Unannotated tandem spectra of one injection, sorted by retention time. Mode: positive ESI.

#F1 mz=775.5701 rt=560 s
{"Mz": [775.5707, 226.9494, 697.5489, 773.5485, 158.9639, 773.6212, 184.0782, 200.9536, 773.4877, 772.5941, 164.9232, 148.9384, 699.5476, 459.4184, 259.1396, 256.2586, 699.5124, 773.4315], "i": [1000, 25, 22, 21, 19, 17, 15, 15, 13, 12, 12, 11, 10, 10, 10, 10, 10, 10]}

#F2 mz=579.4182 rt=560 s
{"Mz": [579.4130, 256.2601, 577.4819, 577.4453, 164.9221, 327.2266, 577.2766, 327.1390, 577.3401, 142.9376, 523.3635, 271.0780, 511.4007, 321.2361, 337.2512, 576.4659, 577.3945, 200.9581], "i": [1000, 187, 175, 171, 168, 119, 99, 90, 85, 66, 64, 57, 49, 48, 46, 45, 45, 41]}

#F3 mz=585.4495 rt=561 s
{"Mz": [331.2272, 383.3255, 583.4922, 583.4416, 256.2577, 583.3987, 257.2684, 333.2341, 200.9514, 293.2194, 331.1838, 226.9565, 303.1877, 213.0093, 582.4380, 459.5179, 332.2145, 321.2316], "i": [1000, 508, 466, 421, 401, 386, 377, 375, 343, 334, 317, 284, 284, 265, 247, 213, 210, 206]}

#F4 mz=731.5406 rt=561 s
{"Mz": [731.5414, 226.9491, 729.5017, 729.5348, 256.2602, 728.6060, 362.9218, 728.4896, 158.9688, 330.2528, 184.8892, 257.2700, 315.0858, 593.4415, 189.1555, 594.4786, 729.4271, 257.8879], "i": [1000, 32, 31, 29, 23, 14, 12, 10, 10, 8, 8, 8, 8, 8, 8, 8, 8, 7]}

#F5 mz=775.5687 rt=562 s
{"Mz": [775.5692, 158.9662, 200.9581, 226.9500, 773.5365, 164.9240, 697.5347, 232.9062, 698.5332, 569.3783, 773.6014, 773.4626, 699.5386, 771.4548, 267.1593, 341.1665, 256.2647, 714.5945], "i": [1000, 130, 73, 61, 57, 49, 48, 40, 38, 35, 33, 33, 30, 27, 23, 23, 22, 22]}

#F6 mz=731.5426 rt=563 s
{"Mz": [731.5405, 729.5428, 226.9498, 158.9682, 256.2710, 729.4918, 200.9569, 728.4224, 663.3915, 729.6215, 729.0030, 729.4158, 135.0060, 728.5583, 597.4898, 464.2248, 657.5010, 520.4073], "i": [1000, 32, 30, 18, 18, 18, 17, 13, 11, 10, 9, 9, 9, 9, 8, 7, 7, 7]}

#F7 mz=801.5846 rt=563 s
{"Mz": [801.5864, 256.2646, 799.4771, 226.9520, 799.5643, 200.9539, 748.3888, 216.9319, 559.2546, 799.4197, 184.0748, 799.6166, 330.2246, 394.8777, 294.9341, 549.3352, 799.3441, 404.9082], "i": [1000, 157, 154, 133, 66, 53, 45, 42, 42, 39, 32, 29, 29, 28, 28, 27, 27, 26]}

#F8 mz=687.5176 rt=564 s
{"Mz": [687.5137, 685.4365, 615.5000, 685.5063, 245.2273, 321.2404, 685.5583, 616.4969, 263.2271, 593.5206, 651.4769, 256.2666, 684.5223, 653.4698, 313.2706, 321.2093, 123.1210, 620.4673], "i": [1000, 38, 36, 24, 20, 19, 18, 15, 13, 11, 11, 10, 10, 9, 8, 8, 8, 8]}

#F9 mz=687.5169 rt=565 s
{"Mz": [687.5163, 685.4413, 615.4981, 685.5196, 321.2389, 685.3965, 616.5167, 333.2345, 245.2357, 615.5438, 616.4819, 651.4496, 357.1531, 299.2418, 263.2400], "i": [1000, 23, 22, 16, 13, 9, 8, 7, 7, 6, 6, 5, 5, 5, 5]}

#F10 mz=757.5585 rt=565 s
{"Mz": [757.5614, 226.9566, 755.5950, 755.5563, 755.4581, 256.2633, 615.4958, 325.2076, 492.4140, 256.2423, 485.3865, 754.5205, 371.2696, 341.1680, 754.4653, 431.3862, 192.0927, 216.9203], "i": [1000, 46, 33, 29, 27, 20, 18, 15, 13, 13, 13, 13, 12, 12, 12, 11, 11, 11]}

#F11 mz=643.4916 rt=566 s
{"Mz": [643.4904, 641.4922, 641.5369, 351.2514, 640.5170, 264.2679, 375.2726, 531.3649, 577.2753, 209.1150, 579.4406, 289.2126, 178.1769, 572.4623, 577.4568, 349.2469, 569.3980, 175.0379], "i": [1000, 30, 27, 26, 14, 11, 11, 10, 10, 9, 8, 7, 7, 7, 7, 7, 7, 6]}

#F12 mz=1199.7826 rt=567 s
{"Mz": [1199.7842, 1197.7756, 1196.8190, 675.3596, 1197.5831, 475.3017, 731.3986], "i": [1000, 44, 16, 16, 13, 13, 13]}

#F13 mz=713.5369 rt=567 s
{"Mz": [713.5332, 711.5148, 711.5502, 711.4356, 711.3833, 577.4821, 216.9272, 578.2827, 299.1421, 346.2538, 588.4671, 575.5124, 647.5408, 582.3359, 480.2020, 121.0669, 237.1042, 166.1066], "i": [1000, 13, 13, 11, 11, 10, 9, 9, 8, 8, 7, 7, 7, 7, 7, 7, 7, 7]}

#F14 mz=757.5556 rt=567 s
{"Mz": [757.5585, 755.5358, 256.2596, 755.6227, 755.6004, 623.4813, 334.3607, 256.2327, 216.9238, 427.3116, 692.4836, 755.4575, 389.2585, 321.2220, 283.1689, 674.4814, 325.2191, 554.3934], "i": [1000, 107, 80, 75, 60, 53, 52, 50, 45, 45, 45, 44, 42, 41, 40, 39, 38, 38]}

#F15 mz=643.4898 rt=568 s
{"Mz": [643.4883, 641.4763, 641.5329, 531.3727, 640.4973, 352.2317, 577.2769], "i": [1000, 16, 13, 10, 9, 5, 5]}

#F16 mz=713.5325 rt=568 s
{"Mz": [713.5327, 711.5096, 200.9481, 710.5012, 645.5176, 232.9126, 575.2336, 298.1939, 305.2142, 711.5761, 528.4672, 648.5176, 710.5488, 656.8417, 301.1290, 635.3958, 647.5314, 299.1941], "i": [1000, 23, 15, 15, 14, 14, 14, 13, 12, 12, 11, 11, 10, 10, 10, 10, 10, 10]}

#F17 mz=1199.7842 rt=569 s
{"Mz": [1199.7797, 1197.7620, 1197.8242, 430.9166, 265.9217, 630.4506, 430.8835, 226.9266, 216.9214, 226.9593, 941.6080, 813.4778], "i": [1000, 202, 124, 110, 52, 49, 48, 45, 43, 43, 42, 41]}

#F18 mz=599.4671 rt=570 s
{"Mz": [599.4618, 226.9540, 597.4944, 158.9680, 200.9492, 596.4985, 487.3387, 134.9948, 319.2260, 343.2704, 528.4422, 165.0960, 176.0688, 596.3923, 555.4774, 190.9228, 541.0028], "i": [1000, 40, 36, 29, 16, 16, 11, 10, 10, 9, 9, 8, 8, 8, 8, 8, 7]}

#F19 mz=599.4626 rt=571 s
{"Mz": [599.4647, 226.9498, 487.3518, 597.4821, 158.9655, 200.9585, 597.3492, 487.2861, 596.5033, 164.9289, 319.2262, 343.2170, 345.2273, 245.1572, 178.0851, 318.2067, 542.4555, 270.9583], "i": [1000, 39, 27, 24, 23, 12, 10, 9, 8, 8, 8, 8, 8, 8, 7, 7, 7, 7]}

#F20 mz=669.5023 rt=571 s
{"Mz": [669.5076, 226.9505, 667.4953, 135.0018, 667.4170, 158.9649, 164.9269, 179.0683, 200.9585, 331.2605, 288.1958, 294.9349, 531.4094, 603.5096, 226.9115, 604.5336, 137.0108, 531.4504], "i": [1000, 46, 37, 22, 21, 17, 15, 13, 13, 12, 12, 12, 11, 11, 11, 11, 10, 10]}

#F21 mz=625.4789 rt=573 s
{"Mz": [625.4798, 622.0252, 623.0360, 540.0016, 226.9471, 621.9658, 257.0995, 216.9222, 477.9759, 158.9641, 622.4383, 475.9901, 623.4819, 513.3433, 413.9796, 218.9256, 558.0133, 623.4310], "i": [1000, 273, 90, 74, 72, 62, 56, 45, 42, 34, 34, 27, 23, 22, 22, 22, 21, 20]}

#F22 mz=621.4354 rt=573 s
{"Mz": [621.4301, 540.0086, 619.4930, 415.9682, 558.0125, 619.4333, 477.9778, 475.9872, 393.9674, 561.4140, 413.9155, 353.9357, 311.9427, 455.9912, 216.9198, 331.9625, 457.9896, 455.9589], "i": [1000, 901, 498, 386, 275, 265, 262, 254, 217, 185, 154, 151, 146, 144, 141, 130, 119, 117]}

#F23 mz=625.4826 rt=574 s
{"Mz": [625.4808, 622.0283, 226.9509, 158.9687, 623.0393, 257.1000, 621.9465, 623.5237, 623.4564, 540.0059, 477.9817, 216.9196, 623.3948, 319.2071, 513.3632, 255.0733, 622.9457, 343.2187], "i": [1000, 420, 141, 103, 101, 72, 61, 60, 56, 52, 42, 37, 33, 33, 30, 29, 29, 28]}

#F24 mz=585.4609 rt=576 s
{"Mz": [583.5018, 256.2640, 226.9546, 529.3850, 331.2252, 583.4050, 329.2442, 244.9633, 216.9254, 158.9648, 176.0617, 175.0333, 243.9492, 107.9444, 445.1084, 541.4586, 484.3719, 379.9660], "i": [1000, 798, 447, 425, 388, 376, 264, 249, 236, 219, 197, 187, 170, 167, 165, 161, 157, 155]}

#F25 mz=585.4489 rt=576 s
{"Mz": [585.4516, 583.4958, 327.2219, 256.2554, 158.9639, 583.4265, 226.9517, 331.2252, 176.0638, 529.3873, 175.0344, 328.2271, 582.4572, 530.4009, 323.6976, 301.1711, 166.0761, 216.1120], "i": [1000, 311, 227, 205, 156, 137, 128, 119, 88, 80, 76, 74, 71, 65, 64, 57, 55, 50]}

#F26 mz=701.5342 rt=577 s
{"Mz": [701.5346, 226.9523, 699.5788, 158.9680, 377.2663, 362.9175, 699.5091, 227.9561, 343.1925, 645.3651, 698.5897, 563.5034, 294.9275, 187.0791, 225.1053, 567.4828, 209.1196, 699.4670], "i": [1000, 703, 133, 130, 91, 66, 61, 53, 42, 41, 41, 39, 39, 36, 36, 36, 34, 34]}

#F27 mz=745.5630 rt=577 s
{"Mz": [745.5609, 200.9532, 743.5945, 336.9159, 743.5209, 270.9736, 226.9536, 343.2164, 256.2718, 184.0748, 490.2487, 743.4127, 743.4791, 225.1111, 613.4840, 472.8806, 321.1003, 493.3201], "i": [1000, 358, 188, 173, 156, 138, 88, 64, 62, 58, 56, 56, 55, 54, 54, 52, 52, 52]}

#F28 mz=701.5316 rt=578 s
{"Mz": [701.5311, 226.9515, 158.9630, 699.5401, 699.4957, 200.9509, 362.9122, 645.3730, 645.3140, 377.2302, 635.5143, 699.6369, 633.4993, 646.3409, 699.3682, 501.4131, 225.0992, 294.9480], "i": [1000, 390, 134, 85, 80, 71, 69, 42, 41, 37, 34, 33, 31, 31, 30, 29, 28, 28]}

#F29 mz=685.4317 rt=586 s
{"Mz": [685.4324, 683.5276], "i": [1000, 15]}

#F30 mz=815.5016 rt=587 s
{"Mz": [815.5033, 813.4887, 153.1419, 559.2670, 200.9543, 685.4338, 686.4299, 158.9614, 687.4193, 226.9524, 559.2121, 560.2148, 560.2853, 184.0723, 688.4373, 560.2620, 813.3729, 338.9368], "i": [1000, 867, 499, 384, 271, 264, 243, 139, 137, 120, 101, 89, 86, 80, 80, 79, 78, 68]}

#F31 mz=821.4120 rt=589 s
{"Mz": [685.4305, 686.4374, 687.4361, 685.2778], "i": [1000, 464, 135, 44]}

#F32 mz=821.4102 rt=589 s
{"Mz": [685.4344, 686.4339, 685.3670, 687.4432, 216.9214, 686.3035, 158.9700, 226.9564], "i": [1000, 500, 204, 138, 74, 44, 36, 33]}

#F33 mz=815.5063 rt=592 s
{"Mz": [815.5069, 559.2608, 813.4890, 153.1416, 685.4273, 158.9621, 226.9530, 560.2817, 216.9278, 739.5833, 184.0725, 560.2343, 686.4533, 270.9703, 256.2639, 559.1987, 328.2383, 336.9276], "i": [1000, 338, 329, 155, 122, 116, 115, 109, 103, 98, 78, 78, 74, 64, 56, 53, 52, 51]}

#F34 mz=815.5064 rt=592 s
{"Mz": [815.5104, 813.4907, 226.9549, 559.2640, 153.1422, 560.2697, 200.9474, 559.2206, 751.5656, 685.4374, 557.2560, 135.0075, 158.9551, 737.5933, 813.5872, 336.9304, 739.5418, 142.9409], "i": [1000, 320, 187, 178, 146, 104, 83, 78, 77, 64, 61, 60, 60, 57, 55, 50, 48, 47]}

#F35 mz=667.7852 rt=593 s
{"Mz": [226.9513, 158.9640, 665.4747, 599.4849, 665.5447, 496.2662, 552.3164, 294.9454, 216.9200, 362.9213, 553.3239, 664.5173, 270.9717, 245.0719, 359.2145, 338.9606, 465.0295, 551.3260], "i": [1000, 404, 266, 251, 249, 240, 214, 208, 201, 186, 183, 177, 165, 160, 133, 132, 132, 130]}

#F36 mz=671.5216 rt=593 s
{"Mz": [671.5187, 669.5238, 351.2484, 226.9496, 605.4930, 641.5513, 216.9175, 135.0154, 417.2920, 669.3819, 200.9652, 298.0051, 148.0385, 142.9438, 669.4319, 205.1628, 615.4514], "i": [1000, 108, 54, 51, 41, 41, 40, 39, 39, 39, 38, 34, 34, 34, 31, 30, 30]}

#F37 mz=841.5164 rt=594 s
{"Mz": [841.5258, 226.9503, 839.5266, 158.9669, 294.9370, 559.2502, 362.9254, 839.3946, 430.8880, 430.9205, 216.9255, 771.5391, 561.2690, 270.9790, 434.8789, 560.2620, 569.4631, 227.9572], "i": [1000, 724, 309, 195, 190, 187, 117, 110, 106, 104, 85, 70, 68, 66, 61, 60, 57, 56]}

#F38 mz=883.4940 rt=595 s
{"Mz": [815.5023, 816.5097, 813.5098, 817.5354, 226.9544, 813.4467, 325.2142, 883.4971, 814.4877, 216.9296, 217.0961, 142.9345, 881.5833, 816.4073, 336.9361, 815.2948, 336.9039, 559.2737], "i": [1000, 598, 308, 212, 193, 131, 126, 112, 100, 93, 91, 76, 73, 73, 71, 68, 68, 66]}

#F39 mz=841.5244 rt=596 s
{"Mz": [841.5202, 226.9477, 839.5048, 559.2617, 294.9421, 362.9199, 200.9511, 557.2499, 430.9134, 158.9582, 839.6667, 430.8541, 560.2724, 560.2241, 557.2109, 227.9607, 182.1869, 563.5274], "i": [1000, 554, 256, 168, 110, 104, 90, 87, 82, 69, 58, 48, 47, 46, 45, 42, 39, 39]}

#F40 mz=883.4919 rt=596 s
{"Mz": [815.5066, 816.5103, 226.9509, 813.4901, 817.5079, 814.4916, 158.9607, 200.9526, 813.4436, 270.9839, 336.9347, 818.4857, 216.9254, 747.6362, 218.9315, 559.2505, 814.4404, 679.4752], "i": [1000, 639, 196, 146, 146, 129, 111, 100, 92, 90, 89, 79, 77, 63, 60, 59, 59, 58]}

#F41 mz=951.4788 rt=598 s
{"Mz": [815.5008, 816.5225, 226.9514, 817.5244, 813.4886, 216.9235, 336.9243, 815.3128, 814.4855, 284.2904, 270.9717, 335.2535, 362.9335, 256.2644, 158.9530, 884.5789, 947.7098, 830.5371], "i": [1000, 565, 369, 217, 204, 120, 114, 98, 92, 89, 82, 70, 64, 63, 62, 60, 60, 59]}

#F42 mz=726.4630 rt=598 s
{"Mz": [685.4313, 686.4363, 687.4398], "i": [1000, 412, 115]}

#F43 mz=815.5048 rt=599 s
{"Mz": [815.5051, 813.4914, 559.2409, 200.9536, 153.1382, 226.9523, 813.6413, 184.0718, 142.9365, 813.3849, 737.5482, 813.6041, 270.9821, 226.9357, 310.9292, 560.2180, 336.9273, 269.9935], "i": [1000, 162, 86, 70, 57, 56, 50, 49, 47, 45, 43, 38, 37, 35, 35, 32, 30, 30]}

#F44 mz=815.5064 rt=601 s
{"Mz": [815.5093, 226.9553, 559.2631, 813.4987, 158.9701, 813.6198, 184.0803, 560.2742, 270.9747, 739.5966, 813.4041, 142.9299, 340.0128, 325.2093, 335.1712, 352.8478, 200.9492, 737.5703], "i": [1000, 131, 108, 92, 65, 60, 57, 55, 50, 42, 39, 34, 28, 26, 26, 26, 24, 24]}

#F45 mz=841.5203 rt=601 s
{"Mz": [841.5262, 226.9521, 362.9158, 294.9360, 839.5270, 430.9142, 158.9651, 839.1700, 559.2800, 216.9234, 200.9601, 839.4528, 317.2089, 227.9464, 721.5697, 142.9442, 557.2472, 160.0378], "i": [1000, 481, 168, 144, 132, 108, 92, 83, 81, 62, 60, 58, 57, 51, 47, 46, 46, 40]}

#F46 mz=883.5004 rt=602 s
{"Mz": [815.5031, 816.5044, 813.4918, 817.4781, 814.4928, 817.5513, 158.9659, 815.3827, 226.9452, 818.5149, 270.9781, 881.5928, 355.1789, 336.9247, 815.3318, 881.6978, 337.9222, 396.1599], "i": [1000, 718, 216, 190, 163, 138, 136, 133, 110, 109, 82, 77, 75, 73, 68, 68, 65, 65]}

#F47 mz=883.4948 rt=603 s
{"Mz": [815.5067, 816.5107, 226.9504, 270.9818, 817.5217, 813.4828, 336.9267, 200.9506, 818.5397, 559.2742, 814.4823, 883.4999, 815.3472, 158.9150, 815.2831, 218.9270, 158.9669, 746.5742], "i": [1000, 331, 156, 113, 112, 99, 83, 76, 52, 49, 48, 48, 43, 42, 42, 41, 39, 39]}

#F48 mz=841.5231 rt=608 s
{"Mz": [841.5210, 226.9513, 362.9132, 158.9641, 430.9156, 294.9356, 839.4944, 709.5562, 559.2574, 227.9573, 228.9497, 560.2569, 256.2532, 183.0754, 216.9250, 707.5614, 226.9158, 498.8250], "i": [1000, 796, 185, 185, 160, 125, 112, 79, 67, 52, 46, 46, 44, 43, 42, 42, 41, 41]}

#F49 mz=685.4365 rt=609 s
{"Mz": [685.4418, 619.5267, 218.9140, 683.5635, 682.5687, 158.9666, 682.5190, 683.6151, 601.5297, 175.0314, 204.0661, 615.5504, 227.0317, 216.9281, 107.9656, 343.2181, 617.4800, 236.9121], "i": [1000, 53, 48, 47, 42, 41, 41, 31, 30, 27, 26, 26, 25, 24, 23, 23, 23, 23]}

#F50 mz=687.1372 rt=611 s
{"Mz": [685.4348, 685.5215, 617.5199, 226.9499, 158.9697, 619.5311, 685.2419], "i": [1000, 130, 79, 63, 43, 40, 32]}

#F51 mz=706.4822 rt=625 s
{"Mz": [226.9525, 158.9686, 362.9241, 200.9568, 430.9137, 226.8978, 175.0394, 216.9254, 703.5940, 294.9484, 450.2948, 703.6309, 227.9575, 704.6079, 299.1248, 568.4881, 704.4427, 341.1599], "i": [1000, 263, 146, 99, 94, 87, 86, 83, 65, 64, 60, 59, 52, 51, 50, 46, 44, 40]}

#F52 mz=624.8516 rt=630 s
{"Mz": [622.0290, 226.9530, 540.0024, 158.9664, 216.9247, 623.0403, 622.9931, 621.8588, 478.0017, 218.9153, 558.0307, 455.9726, 200.9569, 393.9812, 477.9113, 217.9337, 245.9450, 266.9186], "i": [1000, 231, 167, 139, 132, 118, 103, 84, 79, 68, 62, 61, 54, 49, 43, 40, 39, 39]}

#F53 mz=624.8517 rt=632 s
{"Mz": [622.0241, 226.9525, 623.0275, 216.9211, 540.0084, 200.9521, 158.9665, 477.9966, 218.9214, 475.9918, 455.9937, 558.0084, 227.9519, 541.0087, 354.9346, 477.9200, 393.9580, 217.9328], "i": [1000, 211, 198, 174, 160, 137, 127, 68, 58, 57, 53, 48, 44, 44, 42, 40, 40, 38]}

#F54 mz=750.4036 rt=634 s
{"Mz": [709.3807, 711.3889, 710.3834, 712.3807, 226.9513, 709.2288, 711.2434, 270.9777, 693.3453, 709.1844, 216.9175, 748.6178, 685.4432], "i": [1000, 484, 459, 150, 103, 58, 57, 46, 45, 41, 41, 40, 30]}

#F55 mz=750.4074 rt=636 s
{"Mz": [709.3816, 710.3807, 711.3862, 712.3671, 226.9475, 158.9659, 750.4084, 693.3629, 135.0085, 216.9145, 276.9534, 655.2603, 693.3300, 711.2001, 270.9676, 142.9464], "i": [1000, 677, 575, 140, 130, 98, 95, 59, 55, 55, 52, 42, 38, 38, 36, 34]}

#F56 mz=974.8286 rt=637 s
{"Mz": [226.9543, 430.9092, 362.9293, 294.9428, 841.5320, 498.9069, 158.9639, 162.0547, 566.9001, 200.9557, 472.8982, 135.0078, 567.8808, 842.5347, 634.8791, 243.9486, 298.0253, 431.9260], "i": [1000, 362, 281, 182, 127, 117, 84, 76, 71, 64, 61, 53, 53, 48, 48, 44, 44, 44]}

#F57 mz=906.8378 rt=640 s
{"Mz": [226.9532, 362.9189, 294.9406, 430.9041, 841.5400, 158.9671, 498.9102, 200.9514, 298.0198, 364.9272, 842.5420], "i": [1000, 244, 174, 130, 94, 90, 55, 43, 39, 38, 38]}

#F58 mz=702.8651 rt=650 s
{"Mz": [226.9511, 158.9643, 294.9397, 362.9239, 430.9082, 162.0541], "i": [1000, 284, 105, 90, 31, 30]}

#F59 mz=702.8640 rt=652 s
{"Mz": [226.9509, 158.9673, 362.9228, 294.9352, 430.9035, 227.9581], "i": [1000, 321, 110, 59, 52, 39]}

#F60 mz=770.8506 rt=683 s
{"Mz": [226.9507, 158.9641, 362.9247, 227.9537, 294.9345, 430.9204, 228.9589], "i": [1000, 219, 143, 65, 57, 57, 31]}

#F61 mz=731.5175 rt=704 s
{"Mz": [226.9527, 158.9671, 392.8729, 687.4435, 227.9591, 200.9518, 253.8724, 290.9628, 509.0081, 256.9655, 189.9921, 267.0928, 294.9427], "i": [1000, 268, 112, 100, 72, 70, 62, 62, 54, 52, 52, 51, 51]}

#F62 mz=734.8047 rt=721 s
{"Mz": [226.9506, 158.9651, 294.9372, 227.9664, 107.9691, 430.9103, 135.0036, 243.9413, 191.0629, 191.0299, 362.9072, 118.0892, 324.8981, 281.1659, 331.0171, 287.0767, 668.5667], "i": [1000, 266, 229, 146, 117, 90, 88, 83, 64, 60, 60, 56, 56, 54, 54, 52, 52]}

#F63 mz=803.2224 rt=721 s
{"Mz": [226.9506, 362.9257, 158.9623, 430.9152, 294.9336, 634.8803, 200.9527, 392.9413, 498.8201, 270.9715, 226.8758, 702.9001, 216.9298, 532.8997, 135.0060, 460.8675, 324.9817, 227.9328], "i": [1000, 313, 226, 152, 131, 111, 110, 102, 98, 98, 78, 74, 71, 70, 68, 62, 61, 61]}

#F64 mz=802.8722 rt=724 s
{"Mz": [226.9514, 362.9302, 430.9109, 294.9365, 158.9576, 200.9580, 392.8793, 498.8667, 227.9623, 259.9237, 270.9525, 300.9964, 533.0046, 430.8623, 475.0209, 437.1911, 256.9593, 601.8539], "i": [1000, 297, 209, 103, 80, 53, 48, 48, 44, 44, 39, 39, 38, 37, 37, 36, 34, 34]}

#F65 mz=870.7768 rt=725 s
{"Mz": [226.9513, 158.9653, 362.9259, 430.9156, 270.9853, 243.9445, 294.9033, 294.9443, 312.0245, 498.9046, 200.9518, 176.0728, 464.9034, 488.9024, 327.2151, 566.8965, 352.8712, 462.8421], "i": [1000, 254, 130, 128, 92, 76, 61, 61, 56, 51, 49, 39, 37, 36, 35, 34, 32, 32]}

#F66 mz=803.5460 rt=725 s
{"Mz": [226.9517, 362.9229, 430.9174, 498.8999, 294.9303, 158.9695, 135.0056, 260.9436, 270.9775, 535.1147, 258.9620, 227.9482, 533.8713, 295.9419, 770.8478, 447.9101, 393.8822, 186.1121], "i": [1000, 346, 179, 118, 98, 93, 65, 64, 62, 62, 59, 54, 54, 54, 53, 52, 51, 51]}

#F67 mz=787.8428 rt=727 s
{"Mz": [226.9541, 158.9638, 243.9454, 200.9547, 311.9207, 362.9286, 184.0757, 294.9370, 379.9142, 244.0146, 175.0410, 362.8947, 447.8881, 404.9197, 135.0036, 270.9695, 351.0437, 256.9555], "i": [1000, 363, 302, 215, 154, 134, 115, 100, 97, 94, 92, 89, 84, 73, 71, 69, 68, 65]}

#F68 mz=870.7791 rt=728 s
{"Mz": [226.9538, 158.9669, 430.9081, 362.9272, 200.9439, 294.9456, 243.9426, 326.9063, 270.9823, 336.9247, 363.9293, 226.8889, 352.8699, 159.9674, 498.8873, 552.8989, 268.9417, 868.5896], "i": [1000, 311, 243, 216, 194, 158, 121, 95, 82, 69, 57, 51, 51, 48, 48, 47, 46, 44]}

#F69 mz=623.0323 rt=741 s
{"Mz": [540.0051, 623.0311, 477.9865, 558.0173, 393.9720, 475.9905, 455.9866, 413.9714, 415.9758, 289.9355, 541.0120, 351.9615, 395.9633, 331.9508, 245.9380, 287.9525, 267.9441, 415.9257], "i": [1000, 904, 410, 265, 245, 242, 235, 212, 177, 107, 98, 98, 84, 73, 67, 67, 66, 63]}

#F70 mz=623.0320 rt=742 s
{"Mz": [540.0024, 623.0281, 477.9883, 558.0158, 475.9919, 455.9854, 393.9662, 413.9734, 331.9536, 415.9690, 351.9592, 540.9981, 457.9853, 478.9906, 287.9449, 353.9631, 289.9398, 329.9600], "i": [1000, 933, 460, 386, 257, 241, 218, 206, 178, 129, 126, 122, 115, 83, 82, 73, 70, 67]}

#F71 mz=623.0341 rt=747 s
{"Mz": [540.0062, 623.0336, 477.9890, 558.0171, 393.9694, 475.9896, 541.0112, 455.9839, 331.9515, 351.9616, 413.9747, 415.9742, 289.9406, 269.9331, 291.9392, 353.9509, 478.9880, 411.9756], "i": [1000, 912, 333, 328, 200, 176, 152, 136, 112, 111, 108, 104, 66, 52, 49, 49, 47, 47]}

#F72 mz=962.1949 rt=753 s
{"Mz": [341.1704, 245.0809, 342.1737, 246.0855, 343.1903, 812.1555, 771.3147, 236.9165, 568.7205, 695.4905, 670.6992, 662.1973], "i": [1000, 336, 242, 84, 59, 43, 41, 36, 35, 35, 34, 34]}

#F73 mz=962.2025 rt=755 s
{"Mz": [341.1725, 245.0801, 342.1698, 644.0197, 341.1003, 343.1801, 246.0955, 634.6139, 853.5427, 738.6985, 622.0292], "i": [1000, 304, 213, 68, 66, 57, 45, 40, 34, 31, 30]}

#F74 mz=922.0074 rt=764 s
{"Mz": [301.1434, 922.0194, 622.0293, 301.0858, 644.0069, 302.1483, 727.7735, 319.1462, 898.9525, 374.8627], "i": [1000, 661, 133, 128, 104, 90, 64, 62, 48, 47]}

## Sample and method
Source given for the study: animalia
Mass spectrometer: maXis
Preparation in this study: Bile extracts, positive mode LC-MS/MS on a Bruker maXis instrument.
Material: bile
Method: positive mode LC-MS/MS, maXis
Dataset: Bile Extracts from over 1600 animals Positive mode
